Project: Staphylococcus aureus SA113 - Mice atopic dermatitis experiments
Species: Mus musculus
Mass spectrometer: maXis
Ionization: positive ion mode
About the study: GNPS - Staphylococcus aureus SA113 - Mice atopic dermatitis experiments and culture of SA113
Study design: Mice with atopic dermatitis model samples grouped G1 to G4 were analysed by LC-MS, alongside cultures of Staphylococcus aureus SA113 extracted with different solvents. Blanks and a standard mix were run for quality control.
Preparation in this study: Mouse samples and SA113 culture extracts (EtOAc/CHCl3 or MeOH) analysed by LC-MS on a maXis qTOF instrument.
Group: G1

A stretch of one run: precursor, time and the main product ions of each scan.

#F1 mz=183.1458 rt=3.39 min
Top [over 50%]: [156.1383; 183.1496]
Mid [4 to 15%]: [125.0564; 139.1099; 159.9695; 165.0541; 165.0859; 165.0999]

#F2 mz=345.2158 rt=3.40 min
Top [over 50%]: [229.1543]
High [15 to 50%]: [110.0695; 116.0687; 223.1540; 251.1511]
Mid [4 to 15%]: [86.0984; 95.0796; 99.0436; 107.0828; 125.0952; 132.0930; 137.0573; 138.0657; 149.0973; 153.0757; 157.0521; 176.0753; 178.0576; 181.0311; 181.0478; 183.1498; 205.1383; 211.1434; 212.1461; 218.1225; 230.1342; 233.1394; 252.1508; 261.1330; 269.1424; 285.0727; 312.1855; 328.2515; 329.1981; 343.1206; 343.1814]

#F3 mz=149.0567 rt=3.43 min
Top [over 50%]: [149.0592]
High [15 to 50%]: [105.0326]
Low [up to 4%]: [106.0360]

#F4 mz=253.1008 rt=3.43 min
Top [over 50%]: [253.1029]
High [15 to 50%]: [104.9951; 147.1184; 151.1213; 165.0933; 173.0885]
Mid [4 to 15%]: [95.0835; 97.1067; 105.0187; 123.0850; 149.0617; 157.0334; 209.0671; 218.0870; 227.0525; 234.9860; 237.2212]

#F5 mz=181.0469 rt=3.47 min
Top [over 50%]: [97.0628; 108.0866; 121.0647; 123.0843; 142.0130; 177.9775]
High [15 to 50%]: [102.0999; 125.0912; 153.0678; 154.1329]

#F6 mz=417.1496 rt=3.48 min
Top [over 50%]: [167.0677]
High [15 to 50%]: [130.0797; 165.1242; 168.0854; 173.0535; 181.0518; 191.0881; 205.0887; 217.0943; 218.1119; 218.1325; 221.1291; 223.0382; 231.1013; 233.0854; 241.1072; 249.1445; 251.1532; 263.0826; 275.0555; 282.1705; 301.2002; 305.1174; 327.1303; 353.1042; 355.1919; 373.1213; 375.2038; 379.2636; 383.2159; 387.1477; 388.1434; 397.2438; 400.2870; 401.1465; 415.1535]

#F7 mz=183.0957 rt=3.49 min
Top [over 50%]: [183.0983]
High [15 to 50%]: [125.0612; 127.0714; 165.1033; 167.1037]
Mid [4 to 15%]: [104.0788; 137.0583; 137.0976; 140.0436; 141.9517; 156.1378; 161.0988; 164.0762; 168.9546; 177.9809]

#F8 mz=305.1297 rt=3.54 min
Top [over 50%]: [99.0390; 119.0318; 155.0222; 167.0739; 168.0686; 169.0701; 227.1193; 269.0760; 269.1440; 287.1195; 287.1945; 289.1523; 303.1750]
High [15 to 50%]: [99.0832; 107.0508; 121.0648; 157.0928; 173.0577; 176.0801; 177.0936; 188.0884; 193.1009; 197.1115; 209.1131; 227.1823; 229.1463; 235.1151; 239.1275; 240.1402; 243.1371; 256.1097; 261.0882; 269.1631; 279.1180; 286.1701; 303.1164]

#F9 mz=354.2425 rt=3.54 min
Top [over 50%]: [337.2220; 352.2098]
High [15 to 50%]: [93.0674; 95.0894; 99.0496; 103.0753; 109.0997; 129.0910; 147.0934; 147.1138; 148.1162; 154.0491; 159.0612; 163.1071; 179.0375; 189.1349; 193.0910; 193.1243; 197.0860; 239.1481; 241.0984; 243.1323; 244.1267; 251.0964; 271.2124; 274.1473; 307.1136; 321.1505; 335.1492; 335.1921; 335.2203; 336.1844; 337.1577; 349.7630; 352.1314; 352.1799]

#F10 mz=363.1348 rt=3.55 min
Top [over 50%]: [167.0693; 189.0887]
High [15 to 50%]: [168.0695; 181.0866; 227.1231; 257.1162; 264.1526; 317.1198; 343.1607]
Mid [4 to 15%]: [113.0959; 152.1216; 153.0446; 161.0972; 171.0641; 175.1105; 182.0921; 192.0750; 195.0815; 224.1581; 225.0836; 240.0804; 240.1044; 262.1176; 270.0792; 285.1089; 291.1962; 303.1796; 305.1339; 307.1584; 309.2020; 310.2097; 316.1326; 325.2001; 327.2102; 335.1312; 361.1573]

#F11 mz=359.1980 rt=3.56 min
Top [over 50%]: [181.0844; 343.1479; 357.2480]
High [15 to 50%]: [97.0626; 111.0787; 121.1012; 137.0585; 151.0720; 155.0681; 161.1351; 166.0818; 167.1508; 173.1199; 177.0904; 186.1178; 187.1226; 194.0692; 199.0934; 207.1315; 224.0985; 226.0733; 227.0673; 243.1262; 251.1621; 266.1325; 268.0492; 271.0564; 271.2368; 282.0833; 283.1000; 315.0934; 323.1578; 339.2258; 340.1814; 341.1851; 357.1770]

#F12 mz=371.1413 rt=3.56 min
Top [over 50%]: [167.0674; 187.0762; 211.0961; 341.1378; 353.1389]
High [15 to 50%]: [95.0478; 97.0676; 107.0545; 109.0608; 139.0836; 159.1051; 161.0587; 162.0644; 163.1023; 175.0766; 179.0637; 189.0599; 199.0669; 199.1166; 215.1249; 217.1460; 231.0812; 245.9351; 249.0933; 261.1418; 277.0880; 278.1149; 293.0730; 309.1112; 327.1766; 337.1892; 337.2192; 341.0970; 351.2181; 369.1840; 369.2197]

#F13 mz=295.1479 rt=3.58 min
Top [over 50%]: [295.1501]
Mid [4 to 15%]: [105.0701; 107.0775; 109.0897; 110.0713; 121.1041; 123.0457; 134.1058; 135.0892; 141.1454; 146.0552; 147.1203; 150.1396; 161.0949; 165.0569; 167.1132; 167.1398; 169.1584; 171.1189; 181.0946; 184.0590; 185.0771; 190.0921; 195.1387; 217.1579; 239.1755; 241.0746; 250.1006; 251.1159; 260.1683; 261.1861; 269.1054; 275.1948; 277.1774; 279.1893; 293.1366]

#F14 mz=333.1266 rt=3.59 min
Top [over 50%]: [137.0589; 167.0696]
Mid [4 to 15%]: [138.0612; 168.0715; 287.1256; 315.1198]
Low [up to 4%]: [255.0679; 271.0973; 303.1241; 316.1228; 331.1550]

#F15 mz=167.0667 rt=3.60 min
Top [over 50%]: [167.0703]
High [15 to 50%]: [162.0059]
Mid [4 to 15%]: [93.0704]
Low [up to 4%]: [122.1111]

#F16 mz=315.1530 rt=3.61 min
Top [over 50%]: [279.1384]
High [15 to 50%]: [211.0721; 280.1379; 297.1503]
Mid [4 to 15%]: [109.1017; 111.0452; 123.0400; 125.0910; 131.0451; 161.0997; 167.0859; 167.1343; 177.0767; 185.1017; 189.0682; 191.1098; 194.0791; 225.0969; 226.0945; 237.0906; 241.0819; 251.0836; 253.1183; 268.1759; 277.1779; 281.1472; 281.1760; 298.1521; 299.1809]
Low [up to 4%]: [91.0554; 97.0623; 183.1333; 209.0565; 212.0788; 279.0942; 296.1922]

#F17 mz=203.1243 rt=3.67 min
Top [over 50%]: [139.1102]
High [15 to 50%]: [95.0834; 97.0594; 115.0738; 121.0925; 143.0734; 149.1022; 157.1138; 185.1190; 185.8694; 187.1292]
Mid [4 to 15%]: [122.1019]

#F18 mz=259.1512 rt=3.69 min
Top [over 50%]: [81.0643; 121.1053; 158.1041; 169.0863; 175.0954; 177.0962; 197.0802; 212.1265; 231.1642; 235.0925; 241.0987; 243.1195; 243.1639; 257.1358]
High [15 to 50%]: [107.0845; 115.0700; 129.0935; 139.0638; 166.1320; 179.0631; 179.1023; 183.1147; 193.1264; 195.1418; 198.0780; 205.1226; 214.1310; 222.1774; 223.1049; 239.1552; 241.1361; 243.0430; 243.1536; 256.0883]

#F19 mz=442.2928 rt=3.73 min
Top [over 50%]: [147.1036; 229.1540; 263.1370]
High [15 to 50%]: [89.0526; 129.0910; 130.0529; 141.0782; 169.0344; 169.0879; 173.1371; 183.0966; 196.0249; 197.0729; 197.1160; 202.1245; 207.1494; 225.0651; 230.1157; 230.1448; 235.1424; 239.1339; 245.1310; 245.1826; 259.1537; 286.1728; 323.0934; 337.0531; 369.2213; 373.2407; 382.2281; 383.2354; 395.2316; 399.2056; 425.2749; 439.2261; 440.2209]

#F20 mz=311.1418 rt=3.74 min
Top [over 50%]: [275.1629; 293.2077; 309.1703]
High [15 to 50%]: [95.0748; 97.0647; 99.0310; 99.0446; 101.0481; 109.1049; 127.1083; 133.1049; 135.0793; 137.0602; 155.1047; 163.0833; 173.1269; 179.0622; 185.1254; 189.1142; 193.1161; 206.0525; 209.0358; 211.1448; 212.1481; 221.1122; 233.0701; 233.1900; 251.1195; 271.2548; 275.2016; 279.1455; 291.1937; 292.1965; 293.1684; 295.2223; 307.1232]

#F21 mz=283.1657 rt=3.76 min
Top [over 50%]: [107.0501; 283.1638]
High [15 to 50%]: [189.1265]
Mid [4 to 15%]: [108.0446; 133.0683; 147.0794; 190.1334; 193.1193; 205.1233; 223.1255; 263.1482; 265.1468]
Low [up to 4%]: [97.1003; 99.1179; 111.0744; 119.0467; 134.0673; 139.0710; 139.1207; 147.1154; 167.0979; 175.1478; 178.1273; 183.0953; 191.1098; 199.0877; 205.0457; 209.0892; 213.1572; 219.1782; 237.1478; 239.1221; 243.2395; 247.1709; 249.1080; 266.1222]

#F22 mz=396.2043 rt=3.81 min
Top [over 50%]: [264.1714]
High [15 to 50%]: [218.1250]
Mid [4 to 15%]: [97.0295; 99.0266; 109.0298; 140.1130; 143.1038; 147.0479; 162.0619; 165.1245; 167.1079; 168.0959; 180.0881; 190.1618; 209.1145; 211.0898; 213.1169; 217.1029; 219.0749; 219.1339; 229.1495; 231.1229; 249.0767; 256.1927; 261.1161; 265.1737; 275.1343; 278.2164; 287.1166; 295.1534; 338.1161; 351.2184; 359.2007; 361.2293; 379.2238; 394.2195]

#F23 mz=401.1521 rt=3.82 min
Top [over 50%]: [167.0687; 245.1362; 247.0941; 383.1508; 399.1908]
High [15 to 50%]: [110.0663; 116.0695; 124.0863; 139.0619; 147.0986; 163.0260; 165.0544; 183.1038; 195.1083; 217.0874; 218.0906; 223.1297; 248.0947; 271.1028; 271.1711; 279.1829; 315.0816; 324.1024; 330.1103; 331.1153; 331.2198; 341.1003; 365.2284; 367.2133; 373.1647; 383.2172; 383.2456; 384.1473; 385.2119; 398.2022; 399.2378]

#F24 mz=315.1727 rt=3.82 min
Top [over 50%]: [107.0438; 313.1608]
High [15 to 50%]: [99.0414; 107.0788; 109.0665; 125.0592; 133.0647; 149.0580; 151.1144; 161.0974; 169.0483; 175.1134; 185.0809; 209.0460; 225.0418; 233.1524; 250.1880; 268.1641; 278.1737; 281.1528; 281.1950; 295.1833; 296.1839; 297.1795; 313.2041]
Mid [4 to 15%]: [107.1368; 141.0699; 199.1505; 238.0918; 241.1040; 257.2211; 297.1455; 299.1449]

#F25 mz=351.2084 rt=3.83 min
Top [over 50%]: [351.2131]
Mid [4 to 15%]: [101.0420; 211.1388; 235.1370; 333.2064; 334.2093; 349.1670; 349.2031]
Low [up to 4%]: [93.0735; 99.0921; 121.0682; 121.0939; 137.0926; 139.0785; 141.0913; 145.0630; 151.0862; 161.0962; 195.0615; 205.0870; 208.0917; 221.1169; 230.1578; 233.1277; 240.1645; 245.1483; 247.0917; 255.1261; 261.0832; 271.1494; 289.1498; 291.1210; 307.1566; 318.1423; 331.1929; 335.1905]

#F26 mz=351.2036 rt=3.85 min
Top [over 50%]: [349.2018]
High [15 to 50%]: [97.0542; 99.0437; 122.1022; 151.1112; 165.0863; 167.1081; 169.0974; 189.1705; 197.1167; 211.1318; 213.1127; 223.0954; 237.1313; 294.1657; 304.1284; 333.1777; 333.2051; 333.2293; 349.1610]
Mid [4 to 15%]: [83.0466; 98.9753; 109.0627; 125.0930; 129.0511; 169.0753; 179.0961; 191.0757; 199.0954; 231.1024; 249.1501; 251.1259; 274.1393; 289.1345; 311.1440; 334.1997]

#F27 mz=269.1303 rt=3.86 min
Top [over 50%]: [269.1335]
High [15 to 50%]: [267.1600]
Mid [4 to 15%]: [99.0755; 101.0436; 101.0609; 107.0830; 161.1301; 181.1217; 233.1495; 249.2218; 253.2121; 267.1277]
Low [up to 4%]: [125.8438; 141.1269; 175.0895; 189.1156; 194.1242; 224.1357; 229.0467; 251.2274; 267.2327; 267.2662]

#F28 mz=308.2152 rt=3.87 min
Top [over 50%]: [290.2116]
High [15 to 50%]: [230.1414; 262.2133]
Mid [4 to 15%]: [101.0553; 109.0668; 121.0644; 128.0322; 147.0749; 154.0480; 159.0791; 166.1297; 169.1031; 189.1269; 190.1280; 192.0541; 192.0994; 192.1399; 193.1268; 193.1619; 194.1653; 205.1151; 206.1671; 209.1644; 213.1331; 227.1720; 231.1213; 245.1990; 248.0952; 261.1467; 270.0788; 271.1317; 277.1921; 289.1511; 289.1755; 291.2024; 303.1091]

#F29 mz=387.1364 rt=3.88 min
Top [over 50%]: [337.1085; 351.1252; 369.1364]
High [15 to 50%]: [157.0621; 167.0686; 181.1095; 183.0630; 185.1140; 195.0605; 205.0637; 215.1491; 237.0841; 245.0563; 247.0910; 249.0922; 250.0988; 278.0484; 306.1027; 319.0986; 320.0962; 323.0936; 324.1141; 325.1134; 338.1140; 339.1273; 351.1897; 368.2061; 370.0206; 385.1797; 385.2262; 387.1399]
Mid [4 to 15%]: [124.0538; 137.0698; 227.1249; 235.1004; 273.1079]

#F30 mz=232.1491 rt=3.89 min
Top [over 50%]: [215.1275]
High [15 to 50%]: [197.1147; 215.0919; 216.1289]
Mid [4 to 15%]: [95.0491; 95.0891; 101.0246; 123.0784; 151.0744; 168.1408; 187.0982; 187.1254]
Low [up to 4%]: [169.0710]

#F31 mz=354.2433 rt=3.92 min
Top [over 50%]: [352.2176]
High [15 to 50%]: [147.1071; 193.1196]
Mid [4 to 15%]: [85.0297; 95.0497; 95.0828; 97.0600; 116.0678; 123.0448; 123.0801; 123.1201; 145.1027; 151.0763; 154.0892; 166.1381; 167.0642; 177.0559; 181.1269; 195.1006; 205.0935; 209.1282; 223.1357; 223.1652; 227.1254; 235.1571; 242.0757; 243.1812; 263.1107; 268.0844; 284.0750; 301.1787; 306.1327; 307.1537; 335.1790; 336.1855; 352.1723]

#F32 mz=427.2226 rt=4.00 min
Top [over 50%]: [225.1075]
Mid [4 to 15%]: [165.1308; 183.0959; 226.1150; 411.2354; 425.2296]
Low [up to 4%]: [95.0835; 123.0408; 125.0942; 143.1121; 154.1000; 189.1110; 203.1227; 205.0914; 224.0865; 225.0156; 226.0570; 227.1224; 239.1245; 243.1211; 243.1701; 253.1036; 254.1084; 267.1978; 275.1283; 277.0958; 279.1217; 287.0519; 319.1807; 391.2533; 393.2402; 408.2455]

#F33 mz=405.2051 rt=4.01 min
Top [over 50%]: [213.1112; 245.1406; 387.2008]
High [15 to 50%]: [203.1358; 214.1167; 227.1292; 231.1267; 243.1148; 388.2061; 403.2242]
Mid [4 to 15%]: [88.9446; 107.0506; 111.0805; 115.0108; 123.0882; 129.0529; 143.0726; 175.1058; 187.0962; 193.0802; 194.1399; 199.0961; 211.1419; 212.1798; 217.1072; 217.1499; 229.1579; 230.1601; 232.1290; 236.1188; 246.1409; 249.1303; 257.0811; 300.1949; 369.2061; 386.1356]

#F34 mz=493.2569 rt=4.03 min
Top [over 50%]: [227.1291; 245.1156; 245.1380; 305.1578; 457.2455; 475.2691; 491.2597]
High [15 to 50%]: [102.0352; 118.0856; 137.0585; 167.1089; 177.1251; 183.0951; 184.0763; 187.1078; 207.1049; 207.1385; 225.1032; 243.1632; 246.1375; 249.1347; 261.1586; 265.1353; 279.1463; 279.2021; 280.1200; 285.1296; 289.1439; 290.0924; 305.1344; 325.0995; 425.2101; 461.2711; 473.2245; 476.2492; 491.2190]

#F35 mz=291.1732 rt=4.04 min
Top [over 50%]: [273.1691]
High [15 to 50%]: [217.1441; 274.1734]
Mid [4 to 15%]: [109.1049; 125.0894; 135.0768; 171.1006; 189.1164; 218.1437; 219.1451; 227.1278; 232.0460; 245.1328; 271.1889; 289.1354]
Low [up to 4%]: [97.1021; 134.0701; 172.1354; 183.0953; 187.0726; 193.1097; 194.1226; 198.1166; 199.0991; 199.1347; 200.1458; 246.1491; 257.1537; 261.1122; 272.2132; 275.1790]

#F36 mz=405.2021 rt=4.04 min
Top [over 50%]: [227.1266; 387.2020]
High [15 to 50%]: [199.0948; 217.1112; 217.1415; 228.1324; 243.1197; 245.1351; 385.2300; 388.1998; 403.2094]
Mid [4 to 15%]: [98.1044; 101.0625; 125.0975; 139.0754; 140.0777; 143.0807; 177.1152; 189.1147; 213.1113; 246.1517; 258.1447; 261.1187; 275.0786; 287.0250; 289.1674; 295.0740; 323.1920; 325.1881; 327.2434; 349.2290; 369.1879; 371.2031; 387.1270; 403.2797; 405.2006]

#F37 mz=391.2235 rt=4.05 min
Top [over 50%]: [217.1442; 231.1222; 245.1385; 373.2271]
High [15 to 50%]: [171.0994; 203.1281; 213.1107; 218.1485; 232.1257; 262.1206; 355.2114]
Mid [4 to 15%]: [97.0268; 97.0991; 113.1321; 119.0847; 125.0975; 129.0853; 139.0780; 171.0460; 175.0808; 179.0396; 180.0859; 189.1095; 193.1142; 221.0932; 227.1277; 249.1511; 281.1900; 309.1794; 344.2229; 356.2147; 372.1919; 373.1715; 375.2149; 389.1085; 389.1804]

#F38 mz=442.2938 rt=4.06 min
Top [over 50%]: [442.3001]
High [15 to 50%]: [147.0978; 440.2661]
Mid [4 to 15%]: [101.0564; 103.0423; 103.0730; 121.0967; 123.0408; 147.1172; 161.0969; 167.1106; 195.1022; 209.0866; 215.1115; 216.1433; 224.1216; 225.1109; 227.1268; 232.1550; 249.1496; 251.0595; 251.1303; 253.1518; 283.1526; 288.1677; 297.1777; 301.0883; 309.1069; 327.1957; 367.2140; 381.2227; 405.2289; 407.2356; 409.2555; 411.1532; 425.2130]

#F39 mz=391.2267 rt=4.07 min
Top [over 50%]: [373.2197]
High [15 to 50%]: [203.1251; 213.1086; 217.1458; 231.1207; 245.1355; 355.2173; 374.2197]
Mid [4 to 15%]: [129.0936; 157.0851; 163.1131; 165.1288; 169.0840; 171.0997; 173.0801; 175.1059; 177.0216; 189.1076; 199.1311; 203.0903; 214.1181; 215.1228; 227.1224; 231.0748; 246.1399; 247.1404; 262.1161; 275.1981; 279.1919; 293.2081; 294.2236; 297.1917; 305.1298; 327.1496; 374.1783; 389.1946]

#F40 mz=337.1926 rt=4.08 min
Top [over 50%]: [337.1973]
Mid [4 to 15%]: [293.1723; 319.1855; 335.1778]
Low [up to 4%]: [137.0899; 147.1183; 161.0937; 163.0184; 167.0694; 177.1289; 187.1076; 191.0715; 197.1275; 201.1485; 203.0562; 207.0999; 214.0496; 237.1232; 245.1538; 247.1193; 281.1358; 283.0959; 283.1956; 291.1439; 291.2121; 293.0817; 295.1518; 298.0679; 301.1685; 303.1902; 317.1114; 318.2011; 319.1158; 319.2412; 321.1671; 321.2332]
